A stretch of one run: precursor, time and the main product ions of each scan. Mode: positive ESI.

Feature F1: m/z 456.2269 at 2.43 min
	{86.049, 10}
	{127.049, 12}
	{129.064, 9}
	{143.083, 15}
	{155.048, 13}
	{171.046, 14}
	{227.115, 100}
	{228.119, 19}
	{286.127, 21}
	{371.170, 13}

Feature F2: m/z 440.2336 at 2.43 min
	{70.014, 38}
	{86.049, 36}
	{110.030, 26}
	{127.048, 50}
	{129.064, 44}
	{155.048, 100}
	{183.118, 29}
	{212.077, 42}
	{213.098, 48}
	{327.150, 29}

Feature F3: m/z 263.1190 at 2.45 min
	{70.014, 7}
	{103.011, 13}
	{116.030, 23}
	{120.041, 100}
	{121.045, 8}

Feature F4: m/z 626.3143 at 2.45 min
	{155.048, 22}
	{171.045, 28}
	{189.058, 24}
	{286.087, 16}
	{286.122, 67}
	{454.223, 14}
	{456.204, 46}
	{474.214, 20}
	{623.032, 100}
	{624.034, 25}

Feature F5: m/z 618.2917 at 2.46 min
	{86.049, 17}
	{189.059, 61}
	{242.128, 36}
	{299.155, 100}
	{354.202, 18}
	{393.961, 18}
	{475.988, 25}
	{477.983, 38}
	{540.004, 95}
	{558.016, 35}

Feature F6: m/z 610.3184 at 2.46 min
	{127.048, 100}
	{155.048, 99}
	{183.120, 22}
	{268.110, 26}
	{286.159, 49}
	{325.138, 19}
	{456.240, 51}
	{535.285, 23}
	{553.297, 34}
	{610.320, 94}

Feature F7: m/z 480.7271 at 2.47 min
	{70.014, 25}
	{86.049, 31}
	{110.029, 32}
	{129.064, 25}
	{136.039, 24}
	{153.068, 22}
	{156.043, 100}
	{169.066, 23}
	{171.045, 24}
	{181.068, 21}

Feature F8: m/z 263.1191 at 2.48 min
	{70.013, 27}
	{103.011, 15}
	{116.030, 21}
	{120.041, 100}
	{121.044, 7}

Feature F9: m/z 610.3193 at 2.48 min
	{127.048, 90}
	{155.048, 100}
	{189.059, 23}
	{268.111, 26}
	{286.159, 41}
	{325.138, 20}
	{456.239, 42}
	{535.286, 20}
	{553.296, 32}
	{610.320, 80}

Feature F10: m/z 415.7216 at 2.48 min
	{70.013, 20}
	{136.039, 20}
	{143.083, 47}
	{175.089, 31}
	{226.095, 19}
	{233.106, 57}
	{330.665, 14}
	{383.194, 29}
	{400.221, 100}
	{401.224, 20}

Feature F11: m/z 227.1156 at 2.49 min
	{70.014, 9}
	{83.997, 5}
	{86.012, 9}
	{86.049, 6}
	{125.032, 58}
	{153.069, 10}
	{181.068, 100}
	{181.104, 6}
	{182.071, 7}
	{183.062, 17}

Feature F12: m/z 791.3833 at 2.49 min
	{187.116, 80}
	{215.114, 94}
	{244.071, 31}
	{262.084, 35}
	{316.136, 39}
	{431.206, 100}
	{502.283, 35}
	{512.268, 31}
	{530.279, 67}
	{791.383, 71}

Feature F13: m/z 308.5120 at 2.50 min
	{70.014, 34}
	{84.033, 25}
	{86.049, 100}
	{110.029, 16}
	{120.041, 28}
	{129.064, 53}
	{136.039, 20}
	{141.066, 16}
	{175.090, 26}
	{286.169, 22}

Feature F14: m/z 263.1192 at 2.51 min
	{70.013, 15}
	{103.011, 12}
	{116.030, 22}
	{120.041, 100}
	{121.045, 8}

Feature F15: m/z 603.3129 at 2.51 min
	{136.039, 9}
	{147.041, 14}
	{169.103, 13}
	{197.101, 19}
	{233.106, 6}
	{244.107, 100}
	{245.111, 12}
	{407.184, 10}
	{504.241, 6}
	{603.313, 24}

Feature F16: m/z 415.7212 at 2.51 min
	{70.014, 30}
	{129.065, 23}
	{136.039, 24}
	{143.082, 58}
	{175.089, 33}
	{226.096, 17}
	{233.105, 62}
	{383.195, 30}
	{400.221, 100}
	{401.221, 20}

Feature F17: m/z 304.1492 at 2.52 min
	{70.014, 30}
	{72.030, 19}
	{84.033, 23}
	{112.034, 25}
	{132.043, 24}
	{136.039, 33}
	{144.045, 30}
	{146.025, 47}
	{159.059, 52}
	{188.043, 100}

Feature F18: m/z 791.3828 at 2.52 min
	{187.116, 58}
	{215.115, 78}
	{244.071, 31}
	{431.207, 77}
	{502.283, 32}
	{530.279, 42}
	{548.237, 100}
	{549.236, 38}
	{789.381, 35}
	{791.381, 55}

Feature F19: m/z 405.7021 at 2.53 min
	{86.049, 13}
	{120.041, 22}
	{129.064, 25}
	{136.039, 100}
	{137.043, 10}
	{147.010, 11}
	{147.041, 16}
	{181.068, 9}
	{244.107, 47}
	{323.182, 13}

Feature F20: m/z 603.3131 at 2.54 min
	{136.039, 10}
	{147.042, 15}
	{169.103, 12}
	{197.102, 20}
	{233.106, 7}
	{244.108, 100}
	{245.111, 12}
	{407.185, 9}
	{504.241, 7}
	{603.314, 21}

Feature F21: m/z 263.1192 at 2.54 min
	{70.013, 11}
	{86.013, 3}
	{103.011, 8}
	{116.030, 16}
	{120.041, 100}
	{121.044, 8}
	{160.080, 4}
	{170.038, 8}
	{170.064, 3}
	{187.094, 5}

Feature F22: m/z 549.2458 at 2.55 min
	{110.029, 30}
	{116.030, 100}
	{129.065, 29}
	{130.013, 23}
	{175.041, 98}
	{185.027, 47}
	{203.040, 42}
	{242.054, 31}
	{353.143, 23}
	{509.236, 23}

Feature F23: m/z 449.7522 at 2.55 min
	{72.030, 20}
	{86.049, 23}
	{120.041, 15}
	{129.065, 20}
	{143.083, 15}
	{171.119, 100}
	{199.117, 58}
	{256.146, 49}
	{299.119, 20}
	{438.201, 11}

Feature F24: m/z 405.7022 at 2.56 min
	{70.013, 14}
	{84.033, 15}
	{86.049, 29}
	{120.041, 32}
	{129.064, 51}
	{136.039, 100}
	{147.042, 16}
	{201.097, 15}
	{244.108, 59}
	{323.181, 18}

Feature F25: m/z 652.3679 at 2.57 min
	{208.082, 14}
	{217.094, 30}
	{314.156, 100}
	{315.159, 18}
	{321.177, 10}
	{322.162, 14}
	{339.190, 21}
	{634.356, 21}
	{635.357, 8}
	{652.367, 19}

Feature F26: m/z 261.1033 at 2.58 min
	{70.014, 11}
	{86.012, 10}
	{98.931, 19}
	{103.012, 12}
	{116.030, 11}
	{116.946, 10}
	{120.041, 100}
	{170.037, 21}
	{170.066, 8}
	{187.095, 11}

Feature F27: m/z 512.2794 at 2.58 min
	{143.083, 53}
	{155.048, 20}
	{171.046, 26}
	{171.082, 61}
	{228.112, 100}
	{271.158, 21}
	{363.190, 29}
	{363.692, 18}
	{425.206, 33}
	{442.233, 46}

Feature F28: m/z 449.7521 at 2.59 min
	{70.014, 25}
	{86.049, 49}
	{110.028, 30}
	{120.041, 36}
	{129.064, 48}
	{143.083, 27}
	{171.118, 100}
	{189.058, 28}
	{199.117, 58}
	{256.145, 57}

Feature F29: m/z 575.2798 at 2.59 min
	{120.041, 45}
	{171.046, 51}
	{217.109, 71}
	{231.074, 47}
	{331.148, 53}
	{417.190, 69}
	{428.207, 100}
	{471.212, 56}
	{509.231, 57}
	{575.283, 71}

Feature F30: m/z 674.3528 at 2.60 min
	{147.041, 10}
	{227.079, 3}
	{233.105, 14}
	{244.108, 100}
	{245.111, 12}
	{261.104, 7}
	{268.146, 6}
	{407.184, 5}
	{504.241, 19}
	{505.244, 6}

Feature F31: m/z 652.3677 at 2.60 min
	{208.082, 13}
	{217.094, 25}
	{314.156, 100}
	{315.159, 17}
	{321.177, 10}
	{322.162, 13}
	{339.189, 22}
	{634.357, 19}
	{635.356, 8}
	{652.367, 17}

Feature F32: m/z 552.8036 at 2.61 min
	{169.102, 89}
	{185.136, 84}
	{197.101, 56}
	{213.134, 40}
	{356.687, 34}
	{437.718, 26}
	{450.227, 43}
	{462.227, 30}
	{480.241, 100}
	{481.244, 30}

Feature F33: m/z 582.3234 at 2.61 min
	{127.048, 41}
	{155.048, 100}
	{169.102, 24}
	{197.101, 20}
	{226.132, 22}
	{254.129, 40}
	{272.142, 48}
	{311.157, 15}
	{329.168, 40}
	{582.322, 43}

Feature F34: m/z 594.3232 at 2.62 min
	{127.048, 15}
	{155.048, 93}
	{183.120, 51}
	{230.090, 70}
	{240.148, 20}
	{252.113, 45}
	{337.210, 100}
	{338.213, 21}
	{365.207, 50}
	{594.325, 47}

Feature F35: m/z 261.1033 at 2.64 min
	{86.013, 17}
	{98.930, 8}
	{103.011, 9}
	{114.014, 23}
	{120.041, 100}
	{121.045, 6}
	{170.037, 67}
	{170.066, 9}
	{233.106, 7}
	{261.103, 13}

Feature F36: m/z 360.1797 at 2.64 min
	{70.014, 46}
	{98.015, 10}
	{116.030, 15}
	{120.041, 27}
	{129.064, 6}
	{217.109, 30}
	{263.119, 100}
	{264.123, 16}
	{335.078, 7}
	{360.180, 15}

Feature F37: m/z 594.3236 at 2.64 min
	{127.048, 20}
	{155.048, 98}
	{183.121, 51}
	{230.090, 79}
	{240.148, 19}
	{252.113, 45}
	{337.210, 100}
	{338.214, 21}
	{365.206, 52}
	{594.324, 58}

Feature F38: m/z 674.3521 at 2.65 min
	{129.064, 27}
	{147.041, 12}
	{233.107, 9}
	{244.108, 100}
	{245.109, 11}
	{261.102, 6}
	{433.238, 18}
	{504.242, 12}
	{672.340, 10}
	{674.347, 8}

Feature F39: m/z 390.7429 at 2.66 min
	{86.049, 25}
	{169.103, 39}
	{185.136, 46}
	{198.097, 21}
	{226.095, 50}
	{257.141, 21}
	{258.125, 32}
	{275.153, 22}
	{372.214, 100}
	{373.216, 18}

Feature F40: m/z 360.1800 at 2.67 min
	{70.014, 52}
	{86.049, 12}
	{98.015, 8}
	{116.030, 24}
	{120.041, 37}
	{129.064, 9}
	{217.108, 43}
	{263.119, 100}
	{264.123, 13}
	{360.180, 12}

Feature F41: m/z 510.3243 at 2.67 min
	{70.013, 6}
	{72.030, 3}
	{116.030, 10}
	{169.103, 4}
	{171.118, 23}
	{197.102, 5}
	{199.117, 26}
	{200.121, 3}
	{213.098, 100}
	{214.102, 13}

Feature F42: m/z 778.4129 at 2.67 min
	{155.048, 21}
	{226.096, 11}
	{357.165, 19}
	{372.213, 40}
	{422.231, 13}
	{454.224, 63}
	{455.227, 17}
	{511.249, 35}
	{568.344, 12}
	{778.414, 100}

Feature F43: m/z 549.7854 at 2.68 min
	{86.049, 9}
	{129.064, 14}
	{147.042, 10}
	{148.026, 8}
	{183.120, 10}
	{211.119, 19}
	{227.079, 6}
	{244.107, 100}
	{310.197, 6}
	{399.142, 8}

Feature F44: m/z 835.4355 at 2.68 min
	{127.049, 16}
	{155.048, 28}
	{189.059, 27}
	{244.108, 16}
	{414.186, 12}
	{511.247, 45}
	{553.292, 12}
	{568.274, 18}
	{584.305, 21}
	{835.436, 100}

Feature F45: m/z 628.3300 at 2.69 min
	{70.014, 7}
	{86.049, 7}
	{155.048, 15}
	{200.112, 7}
	{211.082, 8}
	{228.111, 49}
	{302.119, 100}
	{303.122, 15}
	{327.189, 6}
	{401.195, 8}

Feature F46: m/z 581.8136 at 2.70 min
	{143.082, 26}
	{155.048, 13}
	{171.045, 28}
	{183.120, 28}
	{353.206, 21}
	{411.718, 34}
	{496.758, 100}
	{497.259, 55}
	{497.760, 17}
	{555.287, 32}

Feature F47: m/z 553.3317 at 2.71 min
	{70.014, 9}
	{86.049, 10}
	{147.041, 19}
	{155.048, 8}
	{183.120, 17}
	{211.119, 27}
	{213.097, 11}
	{244.108, 100}
	{245.109, 15}
	{553.333, 11}

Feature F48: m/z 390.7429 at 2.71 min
	{70.013, 26}
	{86.049, 54}
	{120.041, 31}
	{129.065, 32}
	{136.039, 25}
	{169.103, 30}
	{185.136, 50}
	{226.095, 48}
	{258.126, 26}
	{372.213, 100}

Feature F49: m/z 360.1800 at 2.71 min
	{70.013, 62}
	{84.033, 17}
	{86.049, 20}
	{110.030, 14}
	{116.030, 51}
	{120.040, 100}
	{129.063, 19}
	{213.098, 32}
	{217.109, 89}
	{263.119, 49}

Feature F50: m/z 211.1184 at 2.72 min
	{70.014, 33}
	{86.049, 24}
	{98.015, 31}
	{138.091, 45}
	{153.032, 14}
	{154.040, 100}
	{155.045, 12}
	{155.121, 15}
	{183.121, 25}
	{211.119, 38}

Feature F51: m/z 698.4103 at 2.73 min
	{183.120, 33}
	{211.119, 45}
	{217.094, 63}
	{268.147, 24}
	{294.165, 20}
	{312.177, 100}
	{313.179, 17}
	{318.151, 42}
	{482.291, 24}
	{528.299, 54}

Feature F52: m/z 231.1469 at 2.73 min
	{72.030, 96}
	{86.049, 100}
	{130.029, 12}
	{132.064, 12}
	{143.039, 13}
	{150.936, 13}
	{158.061, 10}
	{167.040, 20}
	{168.049, 17}
	{170.064, 10}

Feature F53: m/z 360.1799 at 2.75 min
	{70.014, 46}
	{84.033, 20}
	{86.049, 32}
	{110.029, 24}
	{116.030, 37}
	{120.041, 100}
	{129.064, 36}
	{213.098, 31}
	{217.109, 54}
	{263.119, 34}

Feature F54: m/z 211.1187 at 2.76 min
	{70.014, 63}
	{86.049, 17}
	{98.015, 24}
	{114.050, 37}
	{138.091, 60}
	{154.040, 100}
	{155.121, 21}
	{166.091, 13}
	{183.120, 38}
	{211.118, 88}

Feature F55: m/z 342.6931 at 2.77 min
	{70.014, 22}
	{86.049, 22}
	{129.064, 10}
	{185.075, 13}
	{211.119, 11}
	{253.145, 100}
	{254.148, 16}
	{270.173, 72}
	{271.176, 12}
	{298.172, 9}

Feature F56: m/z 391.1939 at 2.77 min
	{70.014, 21}
	{110.029, 61}
	{120.041, 100}
	{127.048, 16}
	{155.048, 41}
	{156.045, 15}
	{183.120, 14}
	{270.101, 64}
	{317.654, 23}
	{337.211, 16}

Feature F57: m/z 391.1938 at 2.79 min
	{70.014, 20}
	{110.030, 71}
	{120.041, 100}
	{127.049, 17}
	{155.048, 43}
	{156.044, 15}
	{183.121, 16}
	{270.101, 72}
	{317.655, 25}
	{337.209, 15}

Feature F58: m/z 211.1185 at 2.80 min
	{70.014, 46}
	{71.993, 10}
	{98.016, 37}
	{114.050, 36}
	{138.092, 58}
	{153.032, 10}
	{154.040, 54}
	{155.122, 8}
	{183.120, 30}
	{211.119, 100}

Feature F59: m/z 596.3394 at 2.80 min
	{120.041, 17}
	{127.048, 42}
	{155.048, 100}
	{169.103, 17}
	{183.120, 17}
	{197.101, 20}
	{254.129, 26}
	{272.142, 44}
	{329.168, 37}
	{596.339, 29}

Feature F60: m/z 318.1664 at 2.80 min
	{86.050, 34}
	{120.042, 8}
	{130.028, 10}
	{132.044, 8}
	{144.046, 11}
	{146.025, 43}
	{159.059, 18}
	{188.042, 100}
	{189.046, 13}
	{205.072, 8}

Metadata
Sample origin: Paenibacillus peoriae
Mass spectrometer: impact HD
Study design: Four DSMZ bacterial strains were cultured in four DSMZ media at two temperatures and extracted with methanol or water by C18 SPE. The exometabolome was profiled by LC-MS/MS to validate the predicted ngercheumicin nonribosomal peptide cluster of Photobacterium galatheae.
Medium: DSMZ medium 830
Strain: DSM 8320
Extract: methanol
Setting: growth temperature 30 C
Dataset: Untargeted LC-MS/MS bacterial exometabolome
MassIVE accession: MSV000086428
